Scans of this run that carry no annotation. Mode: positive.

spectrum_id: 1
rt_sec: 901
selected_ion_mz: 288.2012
mz: [159.0680,162.0549,172.0758,174.0554,175.0624,184.0754,185.0829,186.0558,198.0912,286.1804]
ab: [7.8,5.9,5.9,5.8,11.6,11.5,5.4,5.1,18.9,100.0]

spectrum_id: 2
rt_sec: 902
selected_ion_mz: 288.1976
mz: [159.0675,174.0547,175.0624,184.0754,185.0827,186.0548,198.0909,199.0956,286.1801,288.1959]
ab: [5.0,3.6,7.8,6.6,3.9,3.9,9.5,4.1,70.5,100.0]

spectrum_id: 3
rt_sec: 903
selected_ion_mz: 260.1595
mz: [175.0627,258.1499]
ab: [100.0,19.6]

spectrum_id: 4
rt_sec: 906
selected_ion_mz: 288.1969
mz: [159.0678,162.0546,174.0550,175.0623,184.0747,186.0548,188.0703,198.0912,286.1801,288.1961]
ab: [4.2,2.8,2.0,7.0,2.5,2.7,3.2,4.5,48.7,100.0]

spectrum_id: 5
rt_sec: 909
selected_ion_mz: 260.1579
mz: [175.0625,258.1480]
ab: [100.0,23.2]

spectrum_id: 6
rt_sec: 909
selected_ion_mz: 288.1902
mz: [159.0677,162.0547,175.0623,184.0750,198.0917,286.1804]
ab: [9.3,7.5,17.4,6.2,10.8,100.0]

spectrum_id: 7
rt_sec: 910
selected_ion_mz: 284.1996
mz: [159.0675,162.0546,172.0748,174.0544,175.0618,184.0739,186.0548,198.0908,284.2003]
ab: [37.9,14.4,20.7,14.6,16.4,13.3,25.5,34.1,100.0]

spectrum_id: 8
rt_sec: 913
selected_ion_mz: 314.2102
mz: [160.0757,314.2113]
ab: [29.8,100.0]

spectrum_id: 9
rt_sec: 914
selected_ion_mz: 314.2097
mz: [160.0756,161.0793,314.2120]
ab: [29.0,4.0,100.0]

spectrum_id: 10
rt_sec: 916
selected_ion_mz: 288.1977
mz: [144.0447,159.0681,160.0718,162.0552,163.0586,172.0760,173.0825,186.0917,270.1859,288.1967]
ab: [3.6,28.0,3.3,14.3,1.5,6.1,1.6,4.1,3.2,100.0]

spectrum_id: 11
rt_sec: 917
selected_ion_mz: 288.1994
mz: [144.0448,159.0683,160.0719,162.0554,163.0587,172.0762,173.0826,186.0918,270.1862,288.1971]
ab: [3.4,27.2,3.1,13.2,1.4,5.8,1.6,4.0,3.0,100.0]

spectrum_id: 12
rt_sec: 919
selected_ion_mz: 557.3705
mz: [270.1866,271.1898,272.2021,288.1971,289.2002]
ab: [100.0,18.7,28.0,67.6,11.6]

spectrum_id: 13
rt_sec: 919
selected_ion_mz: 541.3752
mz: [270.1865,271.1899,272.2020,273.2056]
ab: [100.0,22.9,60.7,9.5]

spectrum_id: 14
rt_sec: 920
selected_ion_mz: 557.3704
mz: [270.1864,271.1897,272.2020,273.2052,288.1971,289.1999]
ab: [100.0,17.4,54.8,6.2,88.7,13.5]

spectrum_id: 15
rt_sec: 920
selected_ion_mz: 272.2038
mz: [159.0686,172.0766,184.0766,185.0842,186.0907,270.1869,272.2029]
ab: [17.7,9.7,11.8,21.3,7.4,100.0,100.0]

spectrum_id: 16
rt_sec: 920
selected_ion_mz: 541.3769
mz: [270.1868,271.1901,272.2023,273.2057]
ab: [99.3,21.8,100.0,14.8]

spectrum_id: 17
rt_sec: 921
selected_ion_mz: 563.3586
mz: [292.1678,293.1710,294.1837,295.1866]
ab: [84.3,18.2,100.0,14.6]

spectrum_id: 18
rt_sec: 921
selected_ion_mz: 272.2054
mz: [159.0683,172.0761,184.0762,185.0837,186.0904,270.1861,272.2024]
ab: [18.1,9.1,8.9,16.5,6.0,95.5,100.0]

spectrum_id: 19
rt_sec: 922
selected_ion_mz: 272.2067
mz: [159.0682,172.0760,184.0761,185.0836,186.0904,270.1860]
ab: [22.7,11.1,9.0,16.5,6.3,100.0]

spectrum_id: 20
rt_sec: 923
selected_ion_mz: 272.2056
mz: [159.0681,172.0760,184.0760,185.0835,186.0903,270.1858,272.2023]
ab: [14.9,7.1,5.1,9.6,3.7,58.0,100.0]

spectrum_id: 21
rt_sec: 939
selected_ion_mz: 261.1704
mz: [175.0623,261.1671]
ab: [64.0,100.0]

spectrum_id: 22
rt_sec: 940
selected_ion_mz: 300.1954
mz: [146.0599,159.0677,162.0546,172.0756,174.0546,184.0753,185.0817,198.0909,300.1958]
ab: [4.3,7.2,4.7,7.0,4.3,7.2,5.4,16.6,100.0]

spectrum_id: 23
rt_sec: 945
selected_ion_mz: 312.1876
mz: [159.0681,172.0761,175.0628,184.0762,185.0834,186.0880,188.0708,196.0764,198.0917,199.0985]
ab: [16.1,11.5,6.5,100.0,60.8,7.8,5.7,9.9,15.1,7.6]

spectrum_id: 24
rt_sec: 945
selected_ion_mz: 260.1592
mz: [175.0625,258.1489]
ab: [100.0,16.9]

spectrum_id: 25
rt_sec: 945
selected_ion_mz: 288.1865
mz: [159.0677,162.0547,175.0624,186.0547,188.0711,286.1805]
ab: [20.1,11.5,28.8,15.2,9.0,100.0]

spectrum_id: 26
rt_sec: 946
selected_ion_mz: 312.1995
mz: [159.0672,172.0753,184.0755,185.0827,186.0874,188.0701,196.0752,198.0909,199.0977,312.1955]
ab: [15.8,9.7,100.0,60.4,8.5,6.8,10.6,16.2,8.1,44.7]

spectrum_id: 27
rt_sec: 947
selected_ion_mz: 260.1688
mz: [175.0627,258.1478]
ab: [100.0,20.5]

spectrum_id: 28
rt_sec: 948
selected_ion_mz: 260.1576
mz: [175.0624,176.0667,258.1496]
ab: [100.0,11.8,17.6]

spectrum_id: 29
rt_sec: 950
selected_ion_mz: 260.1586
mz: [175.0630,176.0683,258.1491]
ab: [100.0,12.4,15.5]

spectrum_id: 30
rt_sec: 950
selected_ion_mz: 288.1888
mz: [159.0678,162.0548,175.0626,186.0550,286.1804]
ab: [17.7,10.8,25.5,10.1,100.0]

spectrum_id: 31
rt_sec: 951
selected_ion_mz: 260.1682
mz: [175.0617,188.0699,258.1478]
ab: [100.0,13.1,14.9]

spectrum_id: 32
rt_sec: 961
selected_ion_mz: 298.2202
mz: [158.0602,159.0680,160.0740,172.0759,173.0820,186.0915,199.0989,200.1070,296.2013,298.2173]
ab: [1.0,19.8,3.9,20.0,4.5,2.5,0.8,1.2,0.8,100.0]

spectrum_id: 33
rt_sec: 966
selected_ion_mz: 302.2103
mz: [159.0675,160.0712,162.0544,173.0793,300.2231,302.2116]
ab: [11.2,6.1,6.9,6.3,100.0,74.3]

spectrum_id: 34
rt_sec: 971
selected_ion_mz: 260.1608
mz: [175.0626,176.0671,258.1496,260.1647]
ab: [11.5,1.3,1.8,100.0]

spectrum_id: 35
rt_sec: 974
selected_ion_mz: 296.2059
mz: [159.0677,160.0741,172.0757,183.0676,184.0753,185.0827,197.0832,198.0908,210.0910,211.0984]
ab: [76.4,16.8,100.0,22.4,36.1,17.8,20.9,18.5,27.6,22.7]

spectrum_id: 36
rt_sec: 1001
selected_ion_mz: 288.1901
mz: [146.0602,159.0672,174.0550,175.0625,176.0679,186.0549,188.0707,286.1801]
ab: [4.4,5.3,4.4,31.8,5.5,10.7,6.3,100.0]

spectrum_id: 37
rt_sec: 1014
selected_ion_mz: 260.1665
mz: [146.0593,147.0671,175.0626,176.0670,186.0550,188.0710,189.0766,258.1487,260.1647]
ab: [0.5,0.5,11.1,1.0,0.6,1.3,0.5,1.9,100.0]

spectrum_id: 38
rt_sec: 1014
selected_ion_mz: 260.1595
mz: [146.0598,147.0679,175.0627,176.0664,186.0550,188.0710,258.1491]
ab: [5.7,6.1,100.0,9.0,5.8,13.7,17.2]

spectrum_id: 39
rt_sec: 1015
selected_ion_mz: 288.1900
mz: [174.0548,175.0628,186.0549,188.0697,286.1800]
ab: [6.2,27.6,11.5,6.4,100.0]

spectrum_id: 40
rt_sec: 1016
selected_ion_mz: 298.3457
mz: [159.0683,298.3473]
ab: [5.2,100.0]

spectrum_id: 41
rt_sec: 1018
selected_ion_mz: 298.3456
mz: [172.0757,298.3470]
ab: [1.7,100.0]

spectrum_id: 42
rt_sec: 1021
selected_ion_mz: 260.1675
mz: [147.0676,175.0629,176.0672,188.0709,258.1485,260.1651]
ab: [0.5,11.6,1.4,1.2,1.7,100.0]

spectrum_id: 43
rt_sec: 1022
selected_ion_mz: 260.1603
mz: [175.0632,176.0676,188.0710,258.1491]
ab: [100.0,13.2,10.8,17.2]

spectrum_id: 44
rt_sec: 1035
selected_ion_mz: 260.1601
mz: [147.0677,175.0625,176.0669,188.0702,258.1486]
ab: [5.2,100.0,12.5,9.9,15.3]

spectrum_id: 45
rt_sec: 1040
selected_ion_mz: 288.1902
mz: [175.0627,176.0677,186.0549,188.0710,286.1807]
ab: [27.7,4.6,11.6,7.7,100.0]

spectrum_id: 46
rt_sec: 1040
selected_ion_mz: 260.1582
mz: [147.0680,175.0629,176.0674,188.0707,258.1488]
ab: [5.9,100.0,8.8,9.5,15.7]

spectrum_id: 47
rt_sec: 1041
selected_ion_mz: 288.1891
mz: [146.0597,174.0542,175.0622,186.0550,188.0704,286.1803]
ab: [4.5,4.0,27.9,12.7,6.6,100.0]

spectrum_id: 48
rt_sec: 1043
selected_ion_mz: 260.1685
mz: [175.0623,176.0667,188.0704,189.0768,258.1477]
ab: [100.0,10.6,10.6,5.7,12.1]

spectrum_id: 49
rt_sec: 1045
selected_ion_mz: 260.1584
mz: [147.0673,175.0625,176.0666,188.0703,258.1482]
ab: [5.2,100.0,10.3,10.4,15.3]

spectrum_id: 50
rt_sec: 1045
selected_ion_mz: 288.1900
mz: [146.0599,174.0541,175.0625,176.0670,186.0546,188.0704,286.1800]
ab: [4.9,4.2,32.7,4.2,11.7,7.9,100.0]

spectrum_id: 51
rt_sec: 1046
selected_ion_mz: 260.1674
mz: [147.0677,175.0624,176.0665,188.0698,258.1481,260.1644]
ab: [0.6,10.7,1.3,0.8,1.4,100.0]

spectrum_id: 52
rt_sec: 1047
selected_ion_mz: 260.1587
mz: [147.0676,175.0627,176.0672,186.0555,188.0707,258.1486]
ab: [5.0,100.0,12.0,4.8,9.4,15.5]

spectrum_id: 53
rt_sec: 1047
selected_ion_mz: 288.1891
mz: [146.0597,175.0625,176.0668,186.0548,188.0703,286.1802]
ab: [4.9,32.8,5.0,13.8,8.3,100.0]

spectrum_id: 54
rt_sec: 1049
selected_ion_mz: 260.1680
mz: [147.0672,175.0627,176.0672,186.0551,188.0703,258.1488,260.1648]
ab: [0.6,10.1,1.3,0.5,0.9,1.9,100.0]

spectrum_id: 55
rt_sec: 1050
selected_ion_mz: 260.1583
mz: [175.0628,176.0672,186.0546,188.0701,189.0778,258.1488]
ab: [100.0,11.3,4.9,12.1,6.2,15.9]

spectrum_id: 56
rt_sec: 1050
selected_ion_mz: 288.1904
mz: [174.0544,175.0626,176.0662,186.0545,188.0704,286.1804]
ab: [4.5,31.3,4.3,9.5,9.4,100.0]

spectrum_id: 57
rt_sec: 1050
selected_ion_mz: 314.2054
mz: [146.0602,170.0957,174.0543,175.0621,188.0697,312.1961]
ab: [51.5,66.3,39.3,100.0,41.1,25.4]

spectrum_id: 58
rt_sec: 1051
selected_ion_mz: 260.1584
mz: [147.0675,175.0629,176.0670,186.0554,188.0710,258.1490]
ab: [5.2,100.0,9.6,4.9,9.1,15.4]

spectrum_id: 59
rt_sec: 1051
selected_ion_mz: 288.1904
mz: [175.0627,186.0548,188.0706,286.1803]
ab: [29.7,10.4,6.6,100.0]

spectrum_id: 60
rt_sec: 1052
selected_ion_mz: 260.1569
mz: [175.0628,176.0665,188.0698,258.1489]
ab: [100.0,11.2,9.0,15.0]

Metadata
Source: Pseudomonas aeruginosa
Instrument: maXis
Study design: Pooled metabolite extracts of Pseudomonas aeruginosa PA14 were analysed by MS/MS, probably to build a spectral library. No comparison between conditions is designed.
Run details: strain: PA14
Dataset: Pseudomonas aeruginosa pooled metabolite extracts
Repository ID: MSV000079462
